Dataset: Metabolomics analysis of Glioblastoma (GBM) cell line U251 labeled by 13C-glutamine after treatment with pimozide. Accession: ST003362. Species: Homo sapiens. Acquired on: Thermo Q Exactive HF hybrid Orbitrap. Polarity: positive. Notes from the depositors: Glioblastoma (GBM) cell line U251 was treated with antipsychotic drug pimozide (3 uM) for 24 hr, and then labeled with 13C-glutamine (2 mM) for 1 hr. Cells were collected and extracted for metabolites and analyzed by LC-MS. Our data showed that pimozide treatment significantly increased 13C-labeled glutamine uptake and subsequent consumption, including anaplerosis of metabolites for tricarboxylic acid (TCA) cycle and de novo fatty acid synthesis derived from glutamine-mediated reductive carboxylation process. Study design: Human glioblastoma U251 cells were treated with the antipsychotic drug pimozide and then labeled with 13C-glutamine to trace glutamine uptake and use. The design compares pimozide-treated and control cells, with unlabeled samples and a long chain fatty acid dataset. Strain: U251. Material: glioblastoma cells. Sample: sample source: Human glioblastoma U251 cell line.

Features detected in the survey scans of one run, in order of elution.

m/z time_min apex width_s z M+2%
114.066 6.87 7.2e5 3 - -
112.112 6.87 5.4e5 9 - -
357.130 6.87 2.8e5 3 - -
327.988 6.87 2.7e5 2 - -
343.114 6.87 2.1e5 2 - -
283.093 6.87 2.0e5 3 - -
263.146 6.87 1.1e6 2 1 -
244.027 6.87 6.9e5 4 - -
266.055 6.87 6.6e5 3 - -
285.127 6.87 5.6e5 2 - -
287.088 6.87 5.2e5 4 - -
345.130 6.87 5.1e5 3 - -
307.110 6.87 4.3e5 2 - -
326.030 6.87 4.0e5 3 - -
299.088 6.87 3.1e5 4 - -
116.070 6.87 2.9e5 6 - -
312.014 6.87 2.8e5 3 - -
373.125 6.87 2.1e5 1 - -
114.091 6.87 2.1e5 4 - -
329.091 6.87 2.0e5 1 - -
345.065 6.87 1.7e5 0 - -
419.166 6.87 1.7e5 3 - -
144.982 6.87 1.7e5 2 - -
394.017 6.87 1.7e5 3 - -
171.029 6.87 1.5e5 2 - -
301.104 6.88 2.7e5 2 - -
155.055 6.88 2.0e5 2 - -
375.140 6.88 1.5e5 2 - -
69.045 6.88 2.2e5 3 - -
340.045 6.88 1.7e5 1 - -
258.043 6.88 5.2e5 3 - -
122.081 6.88 1.5e5 3 - -
250.081 6.89 6.4e5 6 - -
361.125 6.89 3.0e5 4 - -
201.933 6.89 1.8e5 1 - -
287.070 6.89 2.0e5 2 - -
163.977 6.90 2.0e5 2 - -
143.048 6.90 1.6e5 2 - -
253.946 6.90 1.7e5 2 - -
225.991 6.90 1.6e5 2 - -
102.127 6.90 1.5e5 5 - -
128.017 6.90 2.8e5 3 - -
401.978 6.90 2.1e5 2 - -
267.962 6.90 2.1e5 2 - -
185.959 6.90 8.4e5 3 - -
237.973 6.90 4.7e5 3 - -
285.966 6.90 4.1e5 3 - -
204.009 6.90 1.6e5 1 - -
469.966 6.90 1.5e5 2 - -
433.999 6.90 2.8e5 2 - -
321.933 6.90 1.9e5 2 - -
149.993 6.91 8.6e5 3 - -
371.098 6.91 5.7e5 3 - -
319.975 6.91 5.5e5 3 - -
299.982 6.91 4.8e5 3 - -
366.011 6.91 2.9e5 3 - -
202.006 6.91 2.7e5 2 - -
387.963 6.91 2.6e5 2 - -
317.080 6.91 1.7e5 1 - -
448.014 6.91 1.6e5 3 - -
349.116 6.91 9.7e5 3 - -
251.988 6.91 6.3e5 3 - -
216.021 6.91 4.2e5 3 - -
305.960 6.91 4.1e5 3 - -
415.062 6.91 3.2e5 3 - -
343.045 6.91 3.0e5 2 - -
335.949 6.91 2.1e5 2 - -
197.079 6.91 1.5e5 3 - -
74.060 6.91 9.7e5 1 - -
210.017 6.91 5.9e5 3 - -
393.080 6.91 4.1e5 3 - -
91.058 6.91 2.3e5 2 - -
501.989 6.91 1.7e5 5 - -
351.996 6.91 3.0e5 3 - -
311.025 6.91 1.6e5 2 - -
516.002 6.91 1.6e5 2 - -
188.035 6.92 1.1e6 3 - -
275.058 6.92 2.7e5 2 - -
195.977 6.92 2.0e5 2 - -
333.991 6.92 2.0e5 2 - -
350.119 6.92 1.5e5 2 - -
298.024 6.92 5.6e5 3 - -
262.006 6.92 3.4e5 3 - -
459.107 6.92 2.5e5 2 - -
357.061 6.92 2.3e5 2 - -
344.008 6.92 2.2e5 2 - -
329.993 6.92 7.3e5 3 - -
391.120 6.92 6.7e5 2 - -
387.071 6.92 3.1e5 2 - -
301.007 6.92 2.0e5 2 - -
427.087 6.92 1.8e5 2 - -
74.060 6.92 1.1e6 2 - -
455.058 6.92 2.4e5 1 - -
380.026 6.92 1.9e5 2 - -
571.120 6.92 1.7e5 2 - -
189.087 6.93 5.9e5 3 - -
315.977 6.93 5.8e5 3 - -
305.069 6.93 4.4e5 2 - -
247.990 6.93 2.7e5 3 - -
182.001 6.93 2.6e5 2 - -
599.982 6.93 2.1e5 2 - -
396.021 6.93 8.4e5 3 - -
373.056 6.93 3.6e5 2 - -
437.105 6.93 2.4e5 2 - -
211.069 6.93 2.4e5 2 - -
411.996 6.93 1.9e5 2 - -
489.119 6.93 5.1e5 2 - -
397.980 6.93 2.2e5 3 - -
411.160 6.93 1.7e5 3 - -
479.983 6.93 1.7e5 2 - -
142.047 6.93 4.1e5 3 - -
367.990 6.93 3.5e5 2 - -
382.006 6.94 9.4e5 3 - -
531.996 6.94 4.1e5 2 - -
546.012 6.94 3.0e5 3 - -
410.037 6.94 2.8e5 2 - -
503.134 6.94 2.5e5 2 - -
366.050 6.94 1.8e5 2 - -
464.009 6.94 6.3e5 3 - -
449.994 6.94 4.1e5 3 - -
613.996 6.94 2.2e5 2 - -
517.980 6.94 2.1e5 2 - -
221.018 6.94 7.9e5 4 - -
432.039 6.94 2.5e5 2 - -
305.003 6.94 2.3e5 2 - -
498.069 6.94 1.1e6 3 1 -
512.085 6.94 8.2e5 3 - -
105.110 6.94 7.6e5 3 - -
537.194 6.94 6.5e5 2 1 -
302.073 6.94 5.4e5 5 - -
478.025 6.94 4.4e5 3 - -
444.097 6.95 8.9e5 3 1 -
67.191 6.95 7.0e5 3 - -
433.142 6.95 4.6e5 4 - -
67.189 6.95 3.8e5 3 - -
566.055 6.95 3.3e5 2 - -
580.071 6.95 3.2e5 2 - -
446.055 6.95 2.8e5 2 - -
71.978 6.95 1.6e5 3 - -
594.087 6.95 1.9e5 2 - -
484.053 6.95 6.4e5 3 - -
526.100 6.95 2.0e5 2 - -
513.086 6.95 1.9e5 2 - -
555.964 6.95 1.9e5 3 - -
73.036 6.95 1.6e5 2 - -
187.998 6.95 6.3e5 10 - -
256.987 6.95 2.7e5 4 - -
758.919 6.96 2.0e5 4 - -
92.981 6.96 1.9e5 2 - -
64.857 6.96 2.3e5 5 - -
148.034 6.96 2.2e5 1 - -
744.907 6.96 1.8e5 2 - -
690.933 6.96 3.8e5 4 - -
704.949 6.96 3.1e5 4 - -
556.919 6.96 2.4e5 4 - -
500.991 6.97 8.4e5 8 - -
636.964 6.97 4.9e5 8 - -
502.949 6.97 3.6e5 5 - -
542.905 6.97 1.8e5 2 - -
526.932 6.97 9.1e5 8 - -
433.003 6.97 4.3e5 8 - -
594.918 6.97 3.9e5 7 - -
430.912 6.97 2.7e5 1 - -
460.902 6.97 2.2e5 4 - -
64.855 6.97 1.6e5 5 - -
622.948 6.97 7.5e5 8 - -
444.928 6.97 1.0e6 9 1 -
608.935 6.97 6.4e5 8 1 -
173.983 6.97 6.2e5 10 - -
362.925 6.97 5.1e5 8 - -
323.972 6.97 4.8e5 8 - -
570.935 6.97 1.9e5 4 - -
80.948 6.97 1.8e5 4 - -
772.934 6.97 1.6e5 2 - -
294.938 6.98 7.5e5 9 - -
512.916 6.98 3.6e5 8 - -
662.904 6.98 1.6e5 3 - -
568.978 6.98 6.3e5 8 - -
337.988 6.98 3.5e5 9 - -
459.947 6.98 2.2e5 5 - -
676.917 6.98 3.1e5 3 - -
255.986 6.99 1.0e6 10 - -
309.957 6.99 2.6e5 1 - -
303.980 6.99 3.7e5 2 - -
289.965 6.99 3.3e5 2 - -
221.978 6.99 2.5e5 2 - -
324.973 6.99 1.9e5 1 - -
235.993 7.00 3.5e5 2 - -
411.092 7.00 2.3e5 2 - -
530.977 7.00 2.1e5 3 - -
598.133 7.00 1.7e5 2 - -
395.001 7.00 8.8e5 3 - -
495.065 7.00 3.4e5 2 - -
208.017 7.00 2.1e5 1 - -
694.978 7.00 1.9e5 3 - -
170.055 7.00 1.8e5 3 - -
289.017 7.00 6.2e5 3 - -
626.993 7.00 3.6e5 3 - -
322.041 7.00 1.8e5 2 - -
414.082 7.00 1.7e5 2 - -
84.044 7.01 1.0e6 3 - -
505.036 7.01 9.3e5 3 - -
544.993 7.01 6.5e5 3 - -
509.081 7.01 6.4e5 2 - -
342.988 7.01 6.4e5 2 - -
91.980 7.01 4.6e5 10 - -
516.129 7.01 4.1e5 2 - -
641.008 7.01 4.1e5 3 - -
587.038 7.01 3.4e5 3 - -
332.080 7.01 3.1e5 2 - -
371.019 7.01 2.6e5 2 - -
439.006 7.01 2.5e5 2 - -
530.145 7.01 2.2e5 2 - -
400.067 7.01 2.0e5 2 - -
159.967 7.01 2.0e5 4 - -
506.995 7.01 2.0e5 2 - -
492.978 7.01 2.0e5 2 - -
723.011 7.01 1.8e5 2 - -
477.004 7.01 1.1e6 3 - -
441.093 7.01 8.3e5 2 - -
437.048 7.01 7.9e5 3 - -
573.023 7.01 7.8e5 3 - -
357.004 7.01 7.3e5 3 - -
275.001 7.01 5.8e5 3 - -
337.108 7.01 4.4e5 2 - -
523.096 7.01 2.4e5 2 - -
577.067 7.01 3.2e5 2 - -
148.073 7.01 2.7e5 3 - -
708.994 7.01 2.6e5 2 - -
209.012 7.01 2.4e5 2 - -
101.071 7.01 3.3e5 3 - -
410.020 7.01 2.5e5 2 - -
428.080 7.01 2.3e5 1 - -
506.039 7.01 1.6e5 2 - -
424.991 7.02 3.3e5 2 - -
171.062 7.02 2.9e5 2 - -
655.024 7.02 2.4e5 2 - -
356.048 7.02 2.2e5 2 - -
449.145 7.02 2.2e5 2 - -
519.052 7.02 2.0e5 2 - -
591.083 7.02 3.0e5 2 - -
612.977 7.02 1.7e5 3 - -
659.068 7.02 1.6e5 2 - -
559.007 7.02 8.8e5 3 - -
462.989 7.02 2.8e5 3 - -
153.035 7.02 1.6e5 2 - -
582.993 7.03 1.6e5 2 - -
541.951 7.03 1.6e5 8 - -
419.991 7.04 2.6e5 4 - -
270.002 7.04 2.2e5 4 - -
650.979 7.04 2.0e5 8 - -
772.934 7.04 1.9e5 2 - -
718.965 7.04 1.7e5 1 - -
377.944 7.04 1.6e5 1 - -
106.996 7.04 1.7e5 4 - -
140.068 7.05 2.7e5 28 - -
173.078 7.06 2.4e5 45 - -
153.063 7.07 1.6e5 16 - -
155.042 7.07 7.1e5 3 - -
177.024 7.08 8.4e5 3 - -
327.079 7.08 2.3e5 2 - -
133.060 7.08 7.9e5 3 - -
305.097 7.08 1.9e5 2 - -
74.060 7.09 1.8e5 10 - -
269.039 7.10 1.5e5 3 - -
206.040 7.10 7.0e5 3 1 -
228.021 7.10 4.2e5 3 - -
184.058 7.10 3.8e5 3 - -
118.061 7.11 9.7e5 4 1 -
144.065 7.11 3.9e5 3 - -
247.057 7.11 2.3e5 2 - -
140.043 7.11 2.5e5 3 - -
501.987 7.12 2.0e5 3 - -
284.009 7.12 9.9e5 3 - -
351.998 7.12 4.5e5 3 - -
419.984 7.12 3.7e5 3 - -
433.999 7.12 2.5e5 3 - -
291.082 7.12 1.8e5 2 - -
366.011 7.12 1.8e5 3 - -
337.980 7.12 3.5e5 3 1 -
271.951 7.12 3.2e5 3 - -
313.063 7.12 2.3e5 2 - -
377.105 7.12 1.6e5 3 - -
299.983 7.13 1.5e5 3 - -
367.007 7.13 1.5e5 2 - -
285.967 7.13 4.7e5 3 - -
187.990 7.13 3.9e5 3 - -
299.019 7.13 3.6e5 2 - -
135.977 7.13 9.0e5 3 - -
217.017 7.13 4.2e5 2 - -
553.054 7.13 1.6e5 2 - -
285.003 7.14 3.8e5 2 - -
443.027 7.14 2.2e5 3 - -
202.006 7.14 7.7e5 3 - -
510.011 7.14 3.8e5 3 - -
539.038 7.14 2.0e5 2 - -
179.048 7.14 1.8e5 2 - -
524.027 7.14 6.7e5 3 - -
471.050 7.14 5.4e5 2 1 -
457.997 7.14 2.2e5 3 - -
703.098 7.14 1.7e5 2 - -
369.030 7.14 1.5e5 2 - -
370.025 7.14 1.5e5 3 - -
390.010 7.14 9.0e5 3 - -
681.116 7.14 1.9e5 2 - -
134.019 7.15 7.6e5 3 - -
79.699 7.15 3.2e5 2 - -
538.043 7.15 2.7e5 3 - -
592.015 7.15 2.3e5 4 - -
659.136 7.15 2.2e5 2 1 -
472.013 7.15 2.1e5 2 - -
725.080 7.15 1.9e5 2 - -
637.153 7.15 1.8e5 2 1 -
549.561 7.15 1.6e5 1 - -
606.028 7.15 2.0e5 2 - -
301.168 7.16 3.5e5 6 - -
301.028 7.17 1.8e5 3 - -
219.026 7.18 7.2e5 3 1 4
287.013 7.18 2.1e5 3 - -
383.115 7.18 2.9e5 2 - -
198.097 7.18 3.5e5 3 - -
313.161 7.18 1.7e5 10 1 -
365.104 7.21 1.7e5 4 - -
236.951 7.22 1.7e5 3 - -
214.969 7.23 4.9e5 4 - -
300.003 7.23 4.9e5 2 - -
285.988 7.23 2.9e5 2 - -
171.005 7.23 1.9e5 4 - -
218.001 7.24 2.5e5 2 - -
314.019 7.24 1.8e5 2 - -
98.984 7.24 6.6e5 7 - -
445.999 7.24 2.0e5 2 - -
165.987 7.24 7.9e5 2 - -
431.983 7.24 1.6e5 2 - -
192.987 7.24 4.6e5 6 - -
60.064 7.24 2.0e5 13 - -
341.030 7.25 5.0e5 2 - -
232.016 7.25 4.9e5 3 - -
349.980 7.25 2.4e5 3 - -
319.048 7.25 7.2e5 2 - -
475.191 7.25 2.5e5 17 - -
505.202 7.25 1.7e5 2 - -
311.982 7.25 2.7e5 5 - -
88.039 7.25 4.2e5 3 - -
473.009 7.25 1.5e5 4 - -
420.996 7.25 1.5e5 3 - -
405.022 7.26 8.5e5 3 - -
296.065 7.26 8.1e5 4 1 -
384.044 7.26 3.6e5 2 - -
174.997 7.26 2.5e5 3 - -
508.111 7.26 1.5e5 2 - -
149.057 7.26 5.8e5 3 - -
209.995 7.26 3.1e5 3 - -
174.014 7.26 1.8e5 2 - -
317.097 7.26 1.6e5 3 - -
186.016 7.27 4.3e5 2 - -
362.021 7.27 2.0e5 2 - -
253.104 7.27 1.6e5 2 - -
552.076 7.27 9.5e5 2 1 -
152.031 7.27 7.4e5 3 - -
574.057 7.27 6.2e5 2 - -
399.014 7.27 5.6e5 3 - -
596.039 7.27 3.9e5 3 - -
530.094 7.27 3.7e5 2 - -
355.050 7.27 2.6e5 2 - -
223.972 7.27 2.2e5 2 - -
85.028 7.27 1.9e5 2 - -
133.080 7.27 1.8e5 2 - -
377.032 7.27 7.3e5 2 1 -
131.033 7.27 3.6e5 3 - -
487.025 7.27 2.0e5 4 - -
568.049 7.27 1.8e5 1 - -
122.081 7.27 1.8e5 3 - -
187.191 7.28 2.4e5 32 - -
61.028 7.28 1.5e5 9 - -
154.017 7.28 2.7e5 2 - -
219.062 7.28 2.1e5 5 - -
297.967 7.29 3.4e5 5 - -
449.177 7.29 1.6e5 4 - -
363.996 7.29 4.0e5 5 - -
401.155 7.29 3.7e5 33 - -
447.161 7.29 3.0e5 6 - -
313.105 7.29 2.1e5 31 - -
355.114 7.29 2.0e5 28 - -
266.055 7.29 1.9e5 4 - -
433.180 7.29 1.6e5 4 - -
361.125 7.29 9.8e5 12 1 10
345.130 7.29 8.0e5 35 - -
373.125 7.29 6.2e5 7 1 -
299.088 7.29 6.2e5 32 1 -
435.161 7.29 5.1e5 4 1 9
357.130 7.29 4.6e5 33 1 -
375.141 7.29 3.5e5 9 - -
345.151 7.29 3.3e5 7 - -
431.165 7.29 2.9e5 8 1 -
378.011 7.29 2.5e5 2 - -
493.202 7.29 2.3e5 3 - -
509.198 7.29 2.0e5 5 - -
387.140 7.29 1.8e5 5 - -
413.155 7.29 1.8e5 27 - -
